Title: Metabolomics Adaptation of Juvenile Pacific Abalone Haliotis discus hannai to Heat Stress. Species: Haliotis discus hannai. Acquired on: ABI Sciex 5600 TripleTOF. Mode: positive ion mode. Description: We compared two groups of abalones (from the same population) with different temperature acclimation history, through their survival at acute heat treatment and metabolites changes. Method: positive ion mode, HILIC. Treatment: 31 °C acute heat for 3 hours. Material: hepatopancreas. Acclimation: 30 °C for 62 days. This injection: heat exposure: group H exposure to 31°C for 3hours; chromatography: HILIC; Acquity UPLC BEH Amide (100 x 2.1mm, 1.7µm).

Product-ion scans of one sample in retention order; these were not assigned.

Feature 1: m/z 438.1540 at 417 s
70.0665(999)  204.0317(111)  222.0444(105)  84.0842(89)  102.0588(89)
333.1147(89)  71.0699(71)  127.0867(71)  155.0804(71)  189.1235(71)
244.1342(71)  303.1019(71)  331.1018(71)  349.1064(71)

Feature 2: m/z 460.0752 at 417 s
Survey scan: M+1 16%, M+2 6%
204.0337(999)  141.0191(892)  284.0421(624)  266.0366(356)  312.0354(310)
424.0489(202)  248.0227(184)  442.0559(118)  326.0557(112)  97.0314(112)
294.0233(80)  138.0231(65)  236.0237(65)  178.0171(61)

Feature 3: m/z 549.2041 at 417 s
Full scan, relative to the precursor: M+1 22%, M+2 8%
346.1248(999)  328.1143(562)  204.0317(531)  141.0208(526)  284.0421(348)
266.0320(286)  531.1808(189)  424.0460(122)  104.1119(115)  248.0205(111)
442.0559(98)  310.1121(94)  312.0354(93)  166.0658(61)

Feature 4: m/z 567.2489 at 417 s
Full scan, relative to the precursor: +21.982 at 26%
421.1860(999)  549.1927(548)  346.1143(341)  350.1522(263)  201.0857(210)
328.1194(210)  463.1945(210)  492.0974(210)  531.2035(210)  203.1054(158)
221.1220(158)  231.0972(158)  302.1411(158)  363.0485(158)

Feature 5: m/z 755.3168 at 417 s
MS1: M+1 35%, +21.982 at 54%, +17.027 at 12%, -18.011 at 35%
377.1516(999)  737.2870(713)  361.1552(280)  359.1578(224)  229.1190(168)
513.2114(168)  667.1733(168)  127.0360(112)  143.0338(112)  161.0410(112)
163.0643(112)  211.1095(112)  212.1111(112)  266.1169(112)

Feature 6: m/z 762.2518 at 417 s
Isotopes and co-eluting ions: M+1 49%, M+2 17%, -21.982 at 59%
545.2053(999)  682.2447(749)  232.1216(500)  366.1369(500)  377.1544(500)
501.2011(500)  633.2991(500)  680.2934(500)  718.2454(500)  737.2794(500)
755.3299(500)  126.0575(250)  186.0747(250)  204.0859(250)

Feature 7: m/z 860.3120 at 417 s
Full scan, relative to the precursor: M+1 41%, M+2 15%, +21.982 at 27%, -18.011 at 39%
394.1277(999)  449.1634(945)  204.0859(826)  842.2818(799)  291.1533(399)
273.1407(378)  762.2394(301)  168.0674(254)  467.1801(254)  186.0728(152)
255.1395(152)  376.1262(101)  392.8956(101)  588.1569(101)

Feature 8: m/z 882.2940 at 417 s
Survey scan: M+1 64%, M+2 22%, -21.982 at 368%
882.2896(999)  692.2354(603)  394.1333(188)  449.1813(188)  489.1653(188)
592.1271(188)  842.2900(188)  460.0876(126)  461.0859(126)  467.1923(126)
860.3428(126)  186.0671(63)  204.0759(63)  273.1407(63)

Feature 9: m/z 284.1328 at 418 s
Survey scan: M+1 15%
56.0523(999)  102.0588(603)  69.0364(125)  74.0649(125)  85.0353(125)
152.0608(125)  83.0578(83)  84.0507(83)  97.0355(83)  111.0489(83)
140.1061(83)  44.0532(42)  57.0350(42)  72.0841(42)

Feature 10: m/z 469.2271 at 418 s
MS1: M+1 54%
469.2265(999)  451.3222(304)  225.1270(113)  120.0656(85)  126.0559(85)
84.0855(57)  112.0894(57)  128.0772(57)  186.0747(57)  192.0412(57)
200.0548(57)  227.1832(57)  294.1438(57)  305.1703(57)

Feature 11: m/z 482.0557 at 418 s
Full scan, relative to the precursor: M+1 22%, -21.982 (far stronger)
288.0182(999)  339.0320(696)  226.0155(638)  270.0051(256)  315.0313(213)
464.0417(185)  446.0269(136)  148.0038(126)  190.0135(71)  357.0384(71)
438.2351(71)  469.2052(71)  469.3330(54)

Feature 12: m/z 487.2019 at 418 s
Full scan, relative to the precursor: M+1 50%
288.0111(999)  339.0372(999)  211.1115(599)  226.0155(599)  229.1190(599)
245.1100(599)  315.1959(599)  482.0491(599)  126.0543(400)  127.0962(400)
169.1019(400)  202.0693(400)  214.0742(400)  259.0940(400)

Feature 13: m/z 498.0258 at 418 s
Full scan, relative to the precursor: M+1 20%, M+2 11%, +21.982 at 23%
453.3396(999)  435.3275(197)  355.0046(158)  127.0344(118)  204.0859(118)
303.9882(118)  424.0055(118)  480.1627(118)  498.0256(118)  84.0829(79)
138.0561(79)  163.9825(79)  186.0805(79)  202.0673(79)

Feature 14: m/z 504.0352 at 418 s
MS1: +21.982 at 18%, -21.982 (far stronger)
212.0006(999)  453.3336(539)  504.0303(539)  355.9929(405)  86.0973(270)
169.9875(270)  203.1234(270)  213.1192(270)  266.0045(270)  309.9884(270)
310.1665(270)  339.1718(270)  407.2241(270)  445.1192(270)

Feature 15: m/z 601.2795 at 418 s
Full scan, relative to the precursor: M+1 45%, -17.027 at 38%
357.2057(999)  147.0770(714)  204.0919(535)  211.1380(535)  455.1966(535)
70.0665(357)  183.1591(357)  213.0885(357)  259.0940(357)  324.1250(357)
342.1129(357)  409.2144(357)  427.2206(357)  437.2002(357)

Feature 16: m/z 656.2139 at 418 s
218.0629(999)  245.1122(406)  456.2015(406)  84.0469(305)  126.0575(305)
439.1534(305)  534.2264(305)  601.2821(305)  323.1365(203)  357.2110(203)
380.1541(203)  421.1456(203)  455.1876(203)  457.2076(203)

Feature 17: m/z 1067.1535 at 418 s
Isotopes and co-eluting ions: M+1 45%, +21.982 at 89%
734.3062(999)  663.1469(125)

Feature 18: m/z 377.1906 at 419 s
127.0329(999)  317.1650(256)  84.0830(164)  130.0857(164)  261.0589(164)
202.0654(123)  212.1296(123)  299.1637(123)  359.1739(123)  194.1150(82)
234.0375(82)  239.1385(82)  248.1313(82)  254.1417(82)

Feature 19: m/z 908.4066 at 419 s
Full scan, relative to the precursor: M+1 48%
618.2645(999)  745.3374(749)  316.1548(500)  420.0938(250)  429.0729(250)
460.0516(250)  566.1635(250)  630.2723(250)  688.2816(250)  714.2929(250)
727.3847(250)  745.8362(250)  828.2747(250)  864.2468(250)

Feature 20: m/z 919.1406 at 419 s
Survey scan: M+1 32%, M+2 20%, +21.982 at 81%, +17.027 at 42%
460.0788(999)  908.3591(381)  141.0191(97)  350.1418(97)  482.0493(97)
884.2780(97)  901.1396(97)  902.3169(97)  189.0869(48)  191.0844(48)
204.0940(48)  316.1448(48)  364.1285(48)  391.1484(48)

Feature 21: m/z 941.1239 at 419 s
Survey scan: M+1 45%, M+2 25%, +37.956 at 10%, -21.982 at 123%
482.0493(999)  919.1358(599)  919.4085(599)  188.0930(400)  460.0788(400)
923.0980(400)  667.3261(200)  884.3239(200)  897.0734(200)  897.3470(200)
901.2830(200)  905.1008(200)  908.0965(200)  910.3465(200)

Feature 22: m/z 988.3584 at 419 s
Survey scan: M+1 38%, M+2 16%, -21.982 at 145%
941.1257(999)  970.3493(602)  919.1103(402)  941.2766(402)  941.4146(402)
460.0396(201)  482.0369(201)  502.1613(201)  509.1702(201)  730.2110(201)
808.2684(201)  811.3116(201)  900.2877(201)  908.3040(201)

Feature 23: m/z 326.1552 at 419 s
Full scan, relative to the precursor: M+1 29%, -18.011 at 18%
248.1161(999)  224.1101(883)  206.0927(692)  59.0542(554)  112.0881(415)
182.1225(415)  249.1132(415)  267.1200(415)  281.1912(415)  291.1250(415)
84.0818(277)  100.0446(277)  115.0924(277)  117.0910(277)

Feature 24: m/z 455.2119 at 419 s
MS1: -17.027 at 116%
455.2093(999)  437.3332(197)  210.1472(104)  336.2336(104)  70.0643(70)
122.0619(70)  126.0609(70)  127.0378(70)  169.0967(70)  202.0657(70)
204.0923(70)  255.1287(70)  308.1508(70)  316.1452(70)

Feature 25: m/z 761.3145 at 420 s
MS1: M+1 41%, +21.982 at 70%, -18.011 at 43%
232.1177(999)  204.0822(433)  350.1422(182)  698.2466(182)  366.1429(137)
368.1543(137)  104.0733(91)  222.0972(91)  283.0370(91)  394.1730(91)
482.0468(91)  506.0870(91)  512.2004(91)  544.2092(91)

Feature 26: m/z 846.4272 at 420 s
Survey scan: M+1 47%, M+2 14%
232.1220(999)  689.1675(999)  761.1859(999)  761.3913(999)  796.1500(999)
802.3754(999)  111.0476(500)  186.0751(500)  218.0425(500)  266.0508(500)
366.1133(500)  368.1435(500)  371.0829(500)  378.1381(500)

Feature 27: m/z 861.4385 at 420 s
861.4327(999)  846.3992(626)  204.0822(40)  274.1360(40)  291.1490(40)
474.1410(40)  641.2927(40)  669.2814(40)  670.2524(40)  767.2460(40)
810.2523(40)  826.3477(40)  828.4052(40)  829.3721(40)

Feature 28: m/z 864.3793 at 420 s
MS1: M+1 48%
618.2478(999)  316.1502(939)  861.4162(273)  670.2379(137)  846.3420(137)
861.7380(137)  286.1877(68)  459.1304(68)  480.1913(68)  636.2494(68)
669.2159(68)  674.2968(68)  742.1575(68)  767.2655(68)

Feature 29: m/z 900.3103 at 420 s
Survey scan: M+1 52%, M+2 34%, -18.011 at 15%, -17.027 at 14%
882.2828(999)  864.3966(998)  672.1929(899)  900.3226(279)  618.2513(168)
654.1786(168)  713.2614(168)  170.0867(112)  316.1452(112)  391.1684(112)
861.2018(112)  864.1240(112)  188.0855(56)  204.0883(56)

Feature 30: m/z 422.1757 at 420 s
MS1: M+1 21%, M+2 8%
217.0826(999)  422.1702(625)  83.0630(154)  188.0930(112)  173.0925(99)
156.0673(97)  96.0484(95)  235.0900(95)  97.0301(58)  125.0703(58)
132.0678(58)  155.0857(58)  170.0865(58)  200.0529(46)

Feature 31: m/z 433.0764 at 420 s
127.0313(999)  168.0766(911)  200.0470(830)  433.0701(793)  202.0654(449)
201.0619(421)  156.0603(327)  233.0325(325)  422.1789(234)  217.0826(189)
266.0092(151)  72.0829(113)  128.0406(113)  129.1051(113)

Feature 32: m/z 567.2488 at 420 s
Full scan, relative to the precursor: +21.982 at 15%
421.1862(999)  475.3192(539)  350.1471(421)  203.1015(337)  221.1158(332)
567.2507(196)  201.0918(110)  403.1848(110)  513.2117(110)  385.1683(88)
463.2008(88)  231.1059(66)  240.0565(66)  302.1413(66)

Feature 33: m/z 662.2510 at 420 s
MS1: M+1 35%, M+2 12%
184.0733(999)  369.1440(155)  421.1920(84)  350.1471(57)  567.2875(43)

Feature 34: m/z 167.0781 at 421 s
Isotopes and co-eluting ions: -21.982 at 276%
43.0342(999)  85.0068(999)  121.0779(999)  149.0555(999)  51.0267(856)
56.0502(856)  58.0766(856)  67.0600(856)  75.0344(856)  79.0564(856)
81.0694(856)  83.0642(856)  96.0497(856)  108.0588(856)

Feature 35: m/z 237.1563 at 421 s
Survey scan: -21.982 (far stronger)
82.0683(999)  128.0756(999)  57.0711(666)  58.0691(666)  60.0834(666)
73.0513(666)  99.0140(666)  108.0544(666)  114.0589(666)  125.0703(666)
174.0756(666)  59.0747(333)  84.0817(333)  100.0796(333)

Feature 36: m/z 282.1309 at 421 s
282.1319(999)  43.0203(749)  221.1283(749)  58.0681(500)  59.0553(500)
84.0817(500)  86.0608(500)  127.0377(500)  136.0491(500)  148.0603(500)
199.0683(500)  266.0230(500)  55.0542(250)  57.0690(250)

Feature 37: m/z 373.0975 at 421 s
114.0919(999)  210.1530(733)  211.1524(394)  228.1650(144)  128.0725(115)
355.2405(115)  100.1133(86)  111.0445(86)  112.0463(86)  182.1584(86)
229.1659(86)  242.1512(86)  326.1548(86)  72.0793(57)

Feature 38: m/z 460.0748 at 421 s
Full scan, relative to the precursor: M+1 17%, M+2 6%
204.0338(999)  266.0322(999)  284.0423(919)  141.0192(762)  178.0172(738)
406.0369(681)  312.0356(678)  248.0206(613)  424.0491(458)  168.0347(317)
294.0259(272)  236.0238(225)  206.0158(183)  442.0561(179)

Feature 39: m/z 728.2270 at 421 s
687.1982(999)  306.1531(859)  420.1140(472)  262.1295(354)  402.1133(354)
263.1338(236)  138.0413(118)  160.1027(118)  258.0660(118)  323.1493(118)
375.0398(118)  376.0229(118)  390.1597(118)  431.0780(118)

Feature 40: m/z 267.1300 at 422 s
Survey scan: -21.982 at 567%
58.0402(999)  84.0495(999)  98.9805(999)  110.0678(999)  143.0389(999)
45.0380(856)  60.0519(856)  67.0543(856)  70.0419(856)  78.9864(856)
82.0657(856)  85.0289(856)  89.0615(856)  98.0947(856)

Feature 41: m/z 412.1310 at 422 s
412.1307(999)  283.0863(496)  59.0499(330)  87.0492(330)  120.0702(330)
202.0695(330)  237.0851(330)  265.0818(330)  368.2051(330)  70.0725(165)
84.0430(165)  101.0746(165)  117.0939(165)  127.0393(165)

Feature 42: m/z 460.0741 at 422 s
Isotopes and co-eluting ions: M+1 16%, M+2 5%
266.0299(999)  204.0318(925)  178.0191(828)  284.0399(700)  406.0398(656)
312.0356(550)  141.0192(519)  248.0206(491)  424.0520(482)  168.0328(470)
206.0138(316)  294.0259(265)  236.0195(200)  442.0562(180)

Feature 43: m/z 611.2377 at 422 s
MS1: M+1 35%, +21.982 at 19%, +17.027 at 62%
373.1589(999)  391.1679(480)  355.1425(119)  593.2325(97)  356.0647(86)
221.0928(78)  575.2006(78)  349.1644(63)  174.1127(47)  196.0936(47)
282.0564(47)  296.1067(47)  435.2252(47)  570.1898(47)

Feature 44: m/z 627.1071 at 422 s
81.0353(999)  305.0477(738)  380.1516(611)  543.2190(574)  373.1562(460)
204.0961(432)  147.0754(345)  402.1472(345)  611.2543(345)  70.0677(259)
187.0672(259)  200.9324(259)  295.1402(259)  323.1266(259)

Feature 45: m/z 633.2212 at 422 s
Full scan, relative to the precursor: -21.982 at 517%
204.0981(999)  380.1598(822)  147.0788(605)  591.2456(514)  430.1915(473)
534.2234(317)  130.0504(298)  413.1469(290)  352.1642(262)  487.2032(229)
323.1266(220)  563.2549(193)  187.0749(190)  438.1942(181)

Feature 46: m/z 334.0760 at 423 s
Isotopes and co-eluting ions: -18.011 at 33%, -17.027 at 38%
202.0654(999)  128.0438(172)  141.0492(172)  316.1523(172)  84.0830(129)
97.0744(86)  100.0754(86)  127.0899(86)  142.0825(86)  151.0851(86)
156.0620(86)  185.0430(86)  211.1014(86)  221.0928(86)

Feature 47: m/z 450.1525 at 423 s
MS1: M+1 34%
179.0461(999)  175.0411(968)  303.0995(882)  125.0608(868)  218.0900(714)
375.1132(480)  143.0691(360)  200.0529(360)  202.0654(360)  370.1788(360)
433.0818(360)  72.0853(240)  76.0260(240)  87.0243(240)

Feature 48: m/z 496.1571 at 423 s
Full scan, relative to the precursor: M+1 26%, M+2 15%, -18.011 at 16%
264.0395(999)  202.0634(826)  360.0560(345)  378.0721(240)  184.0694(128)
334.1004(112)  158.0732(50)  226.0790(50)  489.1095(50)

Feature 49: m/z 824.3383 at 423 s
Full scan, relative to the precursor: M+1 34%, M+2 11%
824.3281(999)  632.2707(95)  316.1498(50)  272.1662(27)  275.1278(19)
334.1518(19)  161.0447(14)  299.1200(14)  588.2901(14)  213.1173(9)
305.0943(9)  323.1064(9)  325.1100(9)  682.2634(9)

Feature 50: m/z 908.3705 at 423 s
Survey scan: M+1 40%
824.3322(999)  632.2601(151)  272.1685(75)  806.3160(75)  906.0820(75)

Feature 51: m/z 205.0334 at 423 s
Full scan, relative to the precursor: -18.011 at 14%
61.0326(999)  70.0724(999)  96.0470(999)  97.0467(999)  139.0635(999)
145.0712(999)  99.0672(666)  109.0426(666)  45.0569(333)  46.0719(333)
68.0499(333)  81.0378(333)  84.0482(333)  85.0004(333)

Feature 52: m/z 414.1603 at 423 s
220.0827(999)  250.0786(749)  267.1059(749)  104.1105(500)  118.0524(500)
126.0544(500)  200.1305(500)  202.0714(500)  239.1212(500)  262.0385(500)
270.1623(500)  396.1615(500)  397.1438(500)  85.0263(250)

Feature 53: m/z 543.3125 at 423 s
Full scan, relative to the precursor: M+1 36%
264.0395(999)  360.0613(417)  184.0732(318)  378.0721(199)  343.2291(140)
70.0701(112)  489.1158(76)  499.1366(76)  197.1359(46)  226.0875(46)
260.0722(46)  280.0915(46)  323.1342(46)  402.1330(46)

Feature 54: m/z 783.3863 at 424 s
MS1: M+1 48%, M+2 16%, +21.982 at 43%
734.3104(999)  526.2825(487)  316.1498(362)  482.0493(360)  468.2471(262)
765.3623(226)  258.1043(70)  422.2395(70)  440.2557(70)  450.2275(70)
618.3135(70)  716.3112(70)  183.1478(47)  464.0268(47)

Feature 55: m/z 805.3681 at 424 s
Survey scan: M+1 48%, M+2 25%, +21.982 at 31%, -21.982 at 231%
204.0860(999)  783.3698(781)  504.0273(511)  394.1279(500)  725.4153(290)
168.0693(218)  526.2954(218)  186.0768(145)  218.1025(145)  236.1102(145)
380.1187(145)  468.2410(145)  482.0586(145)  601.9855(145)

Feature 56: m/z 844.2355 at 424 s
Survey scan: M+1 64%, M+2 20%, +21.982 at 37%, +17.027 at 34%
492.1070(999)  805.3547(416)  474.0792(133)  725.4229(133)  168.0656(89)
394.1307(89)  654.1454(89)  725.9226(89)  787.3394(89)  188.0795(44)
204.0800(44)  248.1091(44)  358.2052(44)  407.1534(44)

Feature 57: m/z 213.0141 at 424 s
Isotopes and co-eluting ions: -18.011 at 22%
70.0713(999)  43.0572(500)  86.0687(500)  112.0909(500)  125.0671(500)
154.0985(500)  168.1421(500)  55.0604(428)  69.0493(428)  71.0155(428)
78.0426(428)  82.0683(428)  84.0508(428)  94.0332(428)

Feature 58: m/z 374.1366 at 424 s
202.0654(999)  356.1257(324)  114.0949(304)  315.0314(251)  85.0289(208)
70.0666(155)  198.1494(155)  141.0492(124)  210.1408(124)  212.1296(124)
115.0953(93)  128.0406(93)  157.0484(93)  181.0959(93)

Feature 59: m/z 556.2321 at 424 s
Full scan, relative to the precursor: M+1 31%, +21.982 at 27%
433.1783(999)  202.0614(599)  538.2292(599)  169.1002(400)  211.1096(400)
239.0973(400)  301.1504(400)  319.1603(400)  371.2151(400)  451.1941(400)
487.2528(400)  520.2104(400)  70.0630(200)  110.0693(200)

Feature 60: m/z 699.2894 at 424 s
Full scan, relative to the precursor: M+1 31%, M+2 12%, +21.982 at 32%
512.2030(999)  494.1884(807)  188.0892(388)  553.2312(342)  407.1647(306)
681.2654(279)  136.0655(214)  362.1469(214)  257.1097(171)  375.0479(171)
476.1866(171)  204.0880(128)  346.0178(128)  371.1447(128)

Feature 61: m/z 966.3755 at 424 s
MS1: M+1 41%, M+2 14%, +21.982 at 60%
487.2001(999)  211.1075(230)  690.2665(177)  277.1009(68)  966.3657(46)

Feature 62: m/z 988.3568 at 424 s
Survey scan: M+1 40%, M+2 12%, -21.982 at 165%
487.2001(999)  690.2554(210)  509.1766(164)  211.1075(138)  970.3275(115)
966.3481(78)  502.1740(62)  480.1845(47)  672.2614(47)  708.2778(47)
730.2452(47)  985.2853(47)

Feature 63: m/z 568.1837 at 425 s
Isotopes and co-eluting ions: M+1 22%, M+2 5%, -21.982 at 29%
568.1818(999)  406.1306(17)  421.0797(17)  177.0305(12)  388.1168(10)
550.1223(9)  222.0949(9)  204.0881(8)  231.0440(6)

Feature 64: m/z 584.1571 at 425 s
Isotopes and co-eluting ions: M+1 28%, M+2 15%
568.1751(999)  584.1497(612)

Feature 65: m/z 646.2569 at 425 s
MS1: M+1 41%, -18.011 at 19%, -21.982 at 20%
184.0714(999)  584.1463(269)  369.1442(88)  86.0974(59)  104.1105(59)
168.0821(59)  204.0921(59)  442.9846(59)  572.2219(59)  584.2516(59)

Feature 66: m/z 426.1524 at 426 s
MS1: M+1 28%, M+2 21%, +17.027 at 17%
162.0217(999)  130.0504(648)  101.0675(581)  280.0797(581)  177.0604(465)
351.1234(465)  116.0183(232)  133.0353(232)  136.0606(232)  176.0763(232)
194.0837(232)  196.1349(232)  262.0817(232)  298.2069(232)

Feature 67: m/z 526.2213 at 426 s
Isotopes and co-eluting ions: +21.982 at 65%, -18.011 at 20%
389.1583(999)  275.1232(490)  371.1474(490)  239.1038(392)  257.1142(392)
407.1676(392)  177.1071(294)  221.0949(294)  240.0783(294)  327.1987(294)
376.1755(294)  508.1909(294)  84.0469(196)  128.0709(196)

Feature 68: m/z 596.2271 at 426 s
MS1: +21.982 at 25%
596.2277(999)  578.2142(456)  358.1520(301)  255.1396(226)  314.1690(226)
196.0975(151)  204.0901(151)  376.1837(151)  534.2169(151)  59.0596(75)
134.0649(75)  154.0863(75)  156.0550(75)  177.1015(75)

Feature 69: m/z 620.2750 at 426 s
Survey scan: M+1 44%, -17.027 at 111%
620.2684(999)  304.1451(232)  332.1410(232)  596.2072(185)  288.1496(139)
602.2649(139)  204.0820(93)  358.1547(93)  561.2224(93)  576.2863(93)
163.0626(46)  178.0922(46)  237.0981(46)  239.0495(46)

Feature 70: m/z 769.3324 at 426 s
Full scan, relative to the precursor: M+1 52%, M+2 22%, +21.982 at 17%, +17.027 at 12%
405.1398(999)  160.0938(225)  218.0714(225)  620.2859(225)  170.0811(150)
188.0892(150)  229.1127(150)  236.0757(150)  347.1847(150)  375.1813(150)
387.1511(150)  393.1995(150)  564.2559(150)  592.2301(150)

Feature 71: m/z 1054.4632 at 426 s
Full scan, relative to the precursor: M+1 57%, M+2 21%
824.3565(999)  769.3213(287)  405.1427(229)  769.5123(172)  160.1027(115)
550.2506(115)  592.2301(115)  769.2043(115)  387.1234(57)  418.1951(57)
447.1497(57)  564.2125(57)  610.2194(57)  622.2474(57)

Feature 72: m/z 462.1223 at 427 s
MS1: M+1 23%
462.1187(999)  304.0986(753)  341.0172(647)  444.1120(374)  147.0685(267)
426.1004(252)  314.0794(230)  217.0847(151)  268.0806(151)  286.0994(151)
408.0897(151)  73.0501(113)  97.0314(113)  128.0741(113)

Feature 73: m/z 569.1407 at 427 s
422.0836(999)  177.0305(531)  421.0738(483)  476.0916(351)  551.1311(349)
178.0378(281)  307.0784(281)  407.1335(281)  244.0509(211)  304.0986(211)
306.0622(211)  388.1111(211)  462.1308(211)  130.0585(140)

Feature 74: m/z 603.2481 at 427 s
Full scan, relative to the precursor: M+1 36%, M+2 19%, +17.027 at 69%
569.1870(999)  377.1600(452)  245.1080(171)  250.0875(171)  471.2044(171)
204.0901(128)  227.1071(128)  86.0621(85)  168.0675(85)  186.0729(85)
258.1134(85)  358.1600(85)  407.1421(85)  490.1886(85)

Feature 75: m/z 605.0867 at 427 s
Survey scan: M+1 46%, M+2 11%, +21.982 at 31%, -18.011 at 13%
204.0901(999)  186.0768(499)  603.2413(165)  138.0545(113)  168.0656(113)
442.9578(84)  144.0744(56)  245.1168(56)  375.0588(56)  377.1519(56)
379.1686(56)  459.1630(56)  471.1983(56)  490.1917(56)

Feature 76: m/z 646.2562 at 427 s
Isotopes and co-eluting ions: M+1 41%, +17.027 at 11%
184.0752(999)  646.2588(506)  369.1333(99)  204.0840(79)  104.1091(60)

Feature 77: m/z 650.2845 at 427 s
650.2768(999)  316.1523(528)  272.1593(304)  334.1647(244)  504.2167(244)
646.2588(244)  184.0771(183)  203.1075(122)  204.1001(122)  213.1194(122)
446.9536(122)  536.7990(122)  548.1100(122)  585.2946(122)

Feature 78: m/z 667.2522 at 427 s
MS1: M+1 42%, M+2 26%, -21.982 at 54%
650.8359(999)  649.2416(152)  650.2732(152)  202.1114(91)  348.0703(91)
136.0573(61)  204.0840(61)  316.1573(61)  504.2262(61)  521.2366(61)
535.2080(61)  548.1923(61)  632.2390(61)  665.1970(61)

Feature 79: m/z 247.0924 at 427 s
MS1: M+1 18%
136.0639(999)  70.0689(130)  84.0856(97)  100.0754(97)  56.0566(65)
72.0889(65)  82.0721(65)  86.0648(65)  110.0634(65)  114.0965(65)
115.0953(65)  193.1061(65)  202.1414(65)

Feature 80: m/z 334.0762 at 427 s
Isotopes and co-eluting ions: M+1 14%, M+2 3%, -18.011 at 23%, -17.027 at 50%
202.0675(999)  127.0329(245)  185.0412(196)  58.0691(147)  128.0455(147)
136.0655(147)  141.0526(147)  142.0524(147)  85.0315(98)  96.0484(98)
112.0434(98)  124.0775(98)  130.0953(98)  140.0380(98)

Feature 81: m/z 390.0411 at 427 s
128.0709(999)  210.1551(999)  70.0654(666)  81.0353(666)  102.0574(666)
129.1051(666)  133.0564(666)  158.0892(666)  179.0593(666)  193.1237(666)
213.1604(666)  214.1484(666)  330.1259(666)  372.1661(666)

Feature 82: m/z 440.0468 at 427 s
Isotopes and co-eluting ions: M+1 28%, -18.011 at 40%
138.0265(999)  141.0242(999)  245.1190(999)  343.1615(999)  98.1030(500)
101.0619(500)  110.0561(500)  113.0228(500)  114.0634(500)  115.0742(500)
126.0623(500)  127.0551(500)  128.0709(500)  129.0859(500)

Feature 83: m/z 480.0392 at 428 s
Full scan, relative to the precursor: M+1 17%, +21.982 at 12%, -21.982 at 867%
315.0340(999)  202.0615(499)  168.0638(367)  206.0098(367)  458.1819(275)
70.0654(184)  138.0265(184)  141.0259(184)  160.0067(184)  173.0112(184)
186.0787(184)  204.0841(184)  269.0087(184)  297.0215(184)

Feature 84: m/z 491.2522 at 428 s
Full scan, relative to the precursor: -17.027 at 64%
138.0199(999)  184.0733(999)  202.0655(999)  237.0116(999)  300.0322(999)
329.0468(999)  480.0461(999)  480.1908(999)  86.0974(500)  130.0953(500)
155.0683(500)  168.0638(500)  173.1055(500)  186.0806(500)

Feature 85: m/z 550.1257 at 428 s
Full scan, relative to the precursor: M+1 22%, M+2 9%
177.0324(999)  421.0825(488)  475.0865(488)  231.0439(390)  275.0766(390)
293.0869(390)  163.0608(293)  211.0749(293)  243.0487(293)  321.0737(293)
445.1195(293)  127.0377(195)  130.0537(195)  193.0612(195)

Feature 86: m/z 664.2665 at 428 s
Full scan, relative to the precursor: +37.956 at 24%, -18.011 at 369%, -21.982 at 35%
646.2517(999)  184.0752(925)  369.1414(257)  177.0305(129)  204.0861(129)
550.2309(129)  620.2510(129)  163.0518(64)  202.0575(64)  231.0461(64)
243.0355(64)  275.1558(64)  293.0869(64)  421.0681(64)

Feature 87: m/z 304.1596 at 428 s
114.0951(999)  214.1507(95)  128.0742(64)  46.0700(59)

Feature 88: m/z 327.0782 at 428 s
229.1555(999)  124.1151(593)  84.0831(450)  98.9876(302)  130.0891(226)
187.1443(187)  169.1406(116)  126.0940(115)  141.1412(107)  72.0854(64)
88.0433(52)  172.0976(52)  193.1356(52)

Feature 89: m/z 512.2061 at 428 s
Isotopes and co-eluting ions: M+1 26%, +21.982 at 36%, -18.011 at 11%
389.1476(999)  221.0889(983)  275.1235(550)  407.1652(550)  462.1343(550)
494.1828(550)  257.1168(413)  362.1580(413)  476.1933(413)  154.0900(275)
177.1092(275)  195.0797(275)  196.1017(275)  239.0976(275)

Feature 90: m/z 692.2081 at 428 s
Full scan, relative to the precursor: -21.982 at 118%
475.1544(999)  204.0903(221)  218.0612(221)  84.0457(147)  350.1422(147)
488.9983(147)  674.2421(147)  222.0679(74)  229.1215(74)  340.0166(74)
354.9629(74)  366.1321(74)  391.0266(74)  435.1114(74)

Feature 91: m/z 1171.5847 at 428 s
373.1621(999)  695.3495(827)  391.1739(348)  305.1806(261)  380.1520(261)
695.2198(261)  1146.6993(261)  1171.6017(261)  204.0943(174)  677.3399(174)
1146.2759(174)  1146.8231(174)  126.0546(87)  186.0386(87)
